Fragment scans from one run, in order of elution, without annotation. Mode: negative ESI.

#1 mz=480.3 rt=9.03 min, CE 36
m/z        Abundance
---------------------
153.0      2
168.0      3
224.1      8
255.2      100
255.3      3
256.2      21

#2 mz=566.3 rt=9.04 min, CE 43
m/z        Abundance
---------------------
153.0      4
168.0      7
224.1      9
242.1      2
281.2      100
282.2      19
283.2      2

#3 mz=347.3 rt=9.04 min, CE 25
m/z        Abundance
---------------------
129.0      18
159.0      59
171.1      80
181.0      62
243.2      20
279.0      100
289.2      31
303.2      46
307.0      97
311.3      39
313.2      87
328.9      19
329.0      83
329.0      24
347.2      32

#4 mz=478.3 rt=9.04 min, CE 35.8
m/z        Abundance
---------------------
153.0      3
168.0      4
224.1      9
255.2      100
256.2      16
281.2      11
282.2      2

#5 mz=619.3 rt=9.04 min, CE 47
m/z        Abundance
---------------------
153.0      100
154.0      6
155.0      4
163.0      3
177.1      3
223.0      5
225.2      3
241.0      71
242.0      5
243.0      3
253.0      3
269.0      4
288.0      2
289.0      3
289.0      3
303.2      3
303.2      40
304.2      4
304.2      7
304.3      2
305.2      5
305.2      13
306.2      3
306.2      4
315.0      5
315.0      8
316.0      4
337.9      2

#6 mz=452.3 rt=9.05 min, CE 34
m/z        Abundance
---------------------
140.0      6
153.0      3
171.0      3
181.1      2
196.0      10
214.0      2
214.0      3
255.2      100
256.2      19

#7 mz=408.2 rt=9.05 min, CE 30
m/z        Abundance
---------------------
111.0      16
124.0      9
126.0      8
139.0      17
141.0      8
141.1      6
145.1      6
153.0      36
167.0      100
183.0      7
187.1      31
202.1      11
204.1      6
205.1      7
233.0      7
237.0      6
239.0      6
239.2      10
253.0      6
314.2      99
315.2      35
316.2      11
333.1      6
340.0      6
371.2      6
393.3      7
408.2      6
408.2      14

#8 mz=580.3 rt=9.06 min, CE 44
m/z        Abundance
---------------------
113.0      2
153.0      6
168.0      16
224.1      11
225.1      2
232.2      2
242.1      4
259.2      3
303.2      3
304.2      4
305.2      100
306.2      2
306.2      22
307.2      4
355.0      3

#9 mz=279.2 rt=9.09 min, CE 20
m/z        Abundance
---------------------
120.4      4
124.6      2
129.8      6
193.0      3
195.0      5
203.0      5
223.0      4
230.9      3
250.0      3
260.0      2
261.0      3
261.0      5
279.0      5
279.0      2
279.2      100

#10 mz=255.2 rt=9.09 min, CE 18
m/z        Abundance
---------------------
109.7      5
121.0      2
141.0      8
141.0      1
141.8      3
154.0      1
169.0      7
173.0      4
191.0      1
211.0      6
217.0      3
227.0      2
237.0      1
255.2      12
255.2      100
255.5      1

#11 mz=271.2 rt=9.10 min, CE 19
m/z        Abundance
---------------------
150.0      3
191.0      3
197.2      4
198.2      6
199.0      3
224.2      2
225.2      100
225.3      3
226.2      3
226.2      13
227.2      3
231.0      6
231.2      4
232.9      4
233.0      3
253.2      3
255.0      6
271.2      52

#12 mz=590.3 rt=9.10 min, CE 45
m/z        Abundance
---------------------
113.0      4
123.0      3
138.5      4
153.0      11
157.8      2
168.0      12
224.1      17
225.1      3
242.1      3
305.0      4
305.2      100
306.2      28
307.3      5
308.3      3
309.0      3
326.1      3
351.3      2
425.0      3
434.0      3
465.0      2

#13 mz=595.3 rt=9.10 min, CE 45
m/z        Abundance
---------------------
103.0      6
147.0      5
153.0      100
154.0      4
155.0      3
155.1      4
171.0      3
171.0      7
223.0      5
241.0      40
242.0      2
243.0      2
243.0      3
255.2      4
269.0      2
279.2      89
280.2      18
281.2      6
281.2      16
282.2      4
315.0      8
341.0      3
341.0      2
353.0      3
433.2      3

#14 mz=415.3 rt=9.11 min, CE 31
m/z        Abundance
---------------------
105.0      3
115.0      2
119.0      4
153.1      4
162.8      3
163.0      5
180.9      3
187.0      2
191.0      3
249.0      4
268.1      2
275.0      3
281.2      4
291.0      3
293.2      2
298.0      3
299.0      3
306.2      7
319.0      3
331.2      4
331.2      3
339.0      3
356.0      3
357.2      3
376.9      2
377.0      2
379.0      9
415.3      100

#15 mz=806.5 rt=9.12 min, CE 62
m/z        Abundance
---------------------
183.0      13
184.0      3
311.2      100
312.2      22
313.2      9

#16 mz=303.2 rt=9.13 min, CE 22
m/z        Abundance
---------------------
149.1      51
155.0      60
177.0      100
177.1      38
177.5      39
199.1      41
203.0      92
217.0      65
224.0      43
225.0      43
231.2      78
236.0      46
241.0      50
243.0      55
246.9      42
249.0      56
261.0      62
263.0      37
265.0      70
267.0      42
275.0      64
283.0      40
285.0      39
285.0      54
285.0      41
303.2      74
303.2      84
303.2      90

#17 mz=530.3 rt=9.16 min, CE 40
m/z        Abundance
---------------------
168.0      3
224.1      8
242.1      2
255.2      100
256.2      18
257.2      2

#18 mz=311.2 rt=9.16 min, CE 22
m/z        Abundance
---------------------
170.0      1
183.0      9
183.0      52
184.0      9
185.0      6
197.0      1
247.2      3
291.0      1
311.2      100
311.3      1

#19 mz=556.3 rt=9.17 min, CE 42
m/z        Abundance
---------------------
153.0      2
168.0      7
224.1      12
279.2      2
281.2      100
282.2      23
283.3      3

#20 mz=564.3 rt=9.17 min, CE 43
m/z        Abundance
---------------------
153.0      4
168.0      5
224.1      12
242.1      2
279.2      13
280.2      3
281.2      100
282.2      19

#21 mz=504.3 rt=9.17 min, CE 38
m/z        Abundance
---------------------
153.0      6
168.0      8
224.1      8
279.2      18
280.2      3
281.2      100
282.2      21

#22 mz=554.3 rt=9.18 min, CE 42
m/z        Abundance
---------------------
153.0      3
168.0      4
224.1      11
269.2      4
279.2      14
280.2      2
281.2      100
282.2      16

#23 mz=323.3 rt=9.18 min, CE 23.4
m/z        Abundance
---------------------
119.0      4
170.0      5
183.0      100
184.0      4
184.0      15
197.0      10
198.0      5
212.0      2
225.1      3
253.1      3
261.2      4
265.0      2
323.2      2
323.2      3

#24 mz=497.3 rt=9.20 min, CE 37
m/z        Abundance
---------------------
112.1      6
121.1      6
127.0      5
140.0      11
153.0      6
196.0      8
212.4      14
221.0      5
261.0      6
279.2      7
279.2      5
283.0      5
285.2      5
291.0      9
291.0      5
302.2      5
303.2      21
305.2      5
332.9      7
341.0      6
353.1      5
400.3      5
401.0      5
401.3      6
419.0      6
429.0      5
441.0      7
497.3      100

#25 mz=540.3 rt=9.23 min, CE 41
m/z        Abundance
---------------------
168.0      4
224.1      8
255.2      100
256.2      19

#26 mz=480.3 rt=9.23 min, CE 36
m/z        Abundance
---------------------
153.0      4
168.0      2
168.0      3
224.1      8
255.2      100
256.2      19
283.3      3

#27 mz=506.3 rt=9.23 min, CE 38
m/z        Abundance
---------------------
153.0      3
168.0      7
224.1      10
242.1      2
279.2      3
281.2      100
282.2      20
283.3      4

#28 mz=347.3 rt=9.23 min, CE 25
m/z        Abundance
---------------------
145.2      20
155.0      42
165.0      25
225.0      16
227.0      37
241.0      10
259.9      43
265.0      27
267.0      62
283.0      22
306.9      100
307.0      15
311.0      15
321.1      23
327.0      44
328.9      25
331.0      19
347.0      42

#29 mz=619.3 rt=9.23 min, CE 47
m/z        Abundance
---------------------
103.0      2
107.1      3
135.0      3
151.1      4
153.0      100
154.0      6
155.0      4
193.0      2
223.0      6
241.0      58
242.0      2
242.0      5
303.2      35
304.2      2
304.2      5
305.2      3
305.2      26
306.2      7
315.0      6
316.0      2
363.0      2
501.0      2

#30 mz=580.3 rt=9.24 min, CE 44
m/z        Abundance
---------------------
153.0      4
153.0      6
164.8      2
168.0      8
182.1      3
224.1      21
225.1      4
227.1      2
242.1      4
243.1      3
273.0      2
275.0      3
295.2      2
303.2      2
303.2      5
305.2      100
306.2      33
307.3      15
307.3      4
308.3      8
325.0      2
339.0      2
345.0      2
347.0      2
355.0      2
419.0      3
465.3      2
495.0      3

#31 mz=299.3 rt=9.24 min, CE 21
m/z        Abundance
---------------------
109.0      15
109.0      20
129.0      19
133.0      21
155.0      15
157.1      16
192.0      16
203.0      14
205.0      13
213.0      12
217.0      36
241.0      12
241.0      14
251.2      28
253.2      22
257.0      16
259.0      18
261.0      16
273.0      17
278.9      14
279.0      14
279.0      21
281.2      18
283.0      14
299.1      14
299.1      34
299.2      17
299.3      100

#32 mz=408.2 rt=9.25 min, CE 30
m/z        Abundance
---------------------
111.0      9
113.0      17
131.4      11
139.0      22
141.1      14
143.0      11
145.1      10
146.1      17
153.0      49
159.1      9
162.0      9
167.0      100
168.0      12
177.0      9
185.1      16
187.1      24
202.1      12
233.0      10
236.0      11
239.2      10
281.0      10
314.2      91
314.3      9
315.2      33
316.2      18
391.3      10
408.2      12
408.2      34

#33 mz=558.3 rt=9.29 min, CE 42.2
m/z        Abundance
---------------------
153.0      5
168.0      6
224.1      13
242.1      3
281.2      100
282.2      31
283.3      51
284.3      7
285.3      2

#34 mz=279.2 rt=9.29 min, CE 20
m/z        Abundance
---------------------
121.7      4
140.1      5
151.0      8
176.3      5
195.0      4
200.0      3
211.0      1
217.0      1
217.0      3
231.0      3
233.0      7
235.0      5
239.0      2
239.1      5
241.0      8
255.0      2
279.0      7
279.2      10
279.2      100
279.3      1
279.5      2

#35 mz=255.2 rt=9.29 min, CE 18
m/z        Abundance
---------------------
105.0      6
123.9      2
140.0      1
153.0      5
157.0      2
181.0      3
186.0      7
186.0      1
201.8      1
203.8      2
207.0      1
207.0      3
229.0      6
229.1      2
237.2      2
255.0      1
255.0      2
255.2      4
255.2      20
255.2      100
255.3      2

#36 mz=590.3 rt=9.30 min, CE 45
m/z        Abundance
---------------------
105.0      3
131.0      3
153.0      9
168.0      17
169.0      3
194.1      3
213.0      4
224.0      3
224.1      20
233.2      3
242.1      8
243.9      4
260.0      3
304.2      3
305.2      100
306.2      33
307.2      6
307.3      44
308.3      7
317.0      3
323.0      3
355.0      5
404.9      3
416.0      3
428.1      3
441.0      3
444.0      3
555.5      3

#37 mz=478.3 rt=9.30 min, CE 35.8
m/z        Abundance
---------------------
153.0      3
168.0      5
224.1      7
255.2      100
256.2      18
281.2      3
283.3      10
284.3      2

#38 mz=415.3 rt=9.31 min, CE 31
m/z        Abundance
---------------------
130.1      5
134.1      8
153.0      4
160.8      11
162.8      20
205.0      4
205.1      5
206.1      5
207.0      4
213.0      5
224.1      4
228.0      6
265.0      5
267.0      4
269.0      4
271.0      4
279.2      4
282.2      5
291.0      4
303.0      6
323.2      4
326.9      4
347.9      5
377.0      4
385.3      4
397.0      5
415.3      12
415.3      100

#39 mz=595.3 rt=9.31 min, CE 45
m/z        Abundance
---------------------
103.0      12
125.0      3
153.0      100
198.9      2
223.0      4
223.0      5
241.0      67
241.2      2
242.0      7
243.0      2
255.2      4
267.0      2
279.2      2
279.2      56
280.2      15
281.2      72
282.2      15
315.0      6
319.0      3
327.0      2
333.1      4
336.0      2
401.0      3

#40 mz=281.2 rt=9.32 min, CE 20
m/z        Abundance
---------------------
109.0      7
113.0      3
117.0      7
120.9      2
133.0      2
137.0      3
149.0      2
153.0      5
179.0      2
186.0      4
195.0      4
195.0      5
203.0      7
217.0      12
221.0      3
229.0      2
236.0      6
240.9      2
241.0      5
255.0      5
256.9      6
257.0      5
263.0      11
265.0      2
267.2      2
281.0      3
281.2      100
281.3      5

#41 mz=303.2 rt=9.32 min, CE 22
m/z        Abundance
---------------------
121.0      75
139.0      38
142.0      28
155.0      39
159.0      43
161.0      28
167.0      36
172.0      56
179.0      72
217.0      41
217.0      45
220.0      52
226.2      31
227.0      32
235.0      38
241.0      53
245.0      59
256.9      39
257.0      60
260.2      62
262.2      50
263.0      37
265.0      39
267.0      58
283.0      70
285.0      79
287.0      29
303.2      100

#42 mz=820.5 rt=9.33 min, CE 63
m/z        Abundance
---------------------
113.0      2
183.0      13
184.0      3
255.2      2
311.2      3
325.2      100
326.1      2
326.2      21
327.2      10

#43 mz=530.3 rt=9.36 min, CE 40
m/z        Abundance
---------------------
168.0      5
224.1      10
255.2      100
256.2      17

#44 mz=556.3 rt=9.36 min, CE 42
m/z        Abundance
---------------------
168.0      5
224.1      11
242.1      2
281.2      100
282.2      17
283.3      29
284.3      5

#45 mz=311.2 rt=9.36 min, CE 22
m/z        Abundance
---------------------
130.0      1
131.0      2
150.1      1
157.0      2
157.1      1
170.0      1
170.0      6
183.0      42
183.1      1
184.0      2
184.0      11
185.0      1
185.0      4
186.0      1
197.0      3
198.0      2
200.0      2
211.0      1
212.0      1
225.0      2
225.1      2
227.1      1
239.0      2
239.1      2
255.2      2
273.0      2
291.0      2
311.2      100

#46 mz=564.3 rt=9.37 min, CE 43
m/z        Abundance
---------------------
153.0      3
168.0      5
224.1      12
279.2      11
280.2      2
281.2      100
282.2      18
283.3      9

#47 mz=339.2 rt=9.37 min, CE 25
m/z        Abundance
---------------------
101.0      3
103.1      1
117.0      2
119.0      5
133.1      3
148.0      2
170.0      3
183.0      33
183.2      2
184.0      9
197.0      2
197.0      5
198.0      2
203.0      2
211.0      2
217.0      3
225.1      2
239.1      2
253.0      2
261.0      2
281.0      2
282.1      2
292.0      2
297.2      4
297.2      4
320.0      2
321.0      1
339.2      100

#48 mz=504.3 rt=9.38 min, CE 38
m/z        Abundance
---------------------
153.0      5
168.0      7
224.1      11
242.1      3
279.2      13
280.2      3
281.2      100
282.2      20
283.3      15

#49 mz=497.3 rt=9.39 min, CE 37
m/z        Abundance
---------------------
128.1      4
140.0      6
196.0      5
200.1      6
203.0      9
203.0      9
241.0      6
243.0      7
250.9      7
269.0      7
276.1      8
291.0      11
293.2      6
303.2      14
313.2      10
315.2      10
317.0      8
339.0      6
341.0      7
367.0      6
371.0      7
375.0      5
377.0      8
378.9      5
397.0      5
441.0      7
480.4      6
497.3      100

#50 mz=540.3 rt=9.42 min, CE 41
m/z        Abundance
---------------------
153.0      6
168.0      4
224.1      11
242.1      3
255.2      100
256.2      26
269.2      2

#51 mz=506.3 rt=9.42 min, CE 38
m/z        Abundance
---------------------
153.0      2
153.0      8
168.0      6
224.0      2
224.1      11
242.1      5
281.2      100
282.2      25
283.3      66
284.3      14

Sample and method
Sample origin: Homo sapiens
Acquired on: Agilent 6550 QTOF
Study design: Case-control metabolomics of follicular fluid from women undergoing IVF, comparing women with unexplained infertility to controls whose male partners had abnormal semen parameters. Samples were analysed by HILIC and reversed-phase LC-MS/MS in positive and negative modes.
Run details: material: follicular fluid; method: RPLC negative mode; sample source: Follicular fluid; fertility status: Control
Dataset: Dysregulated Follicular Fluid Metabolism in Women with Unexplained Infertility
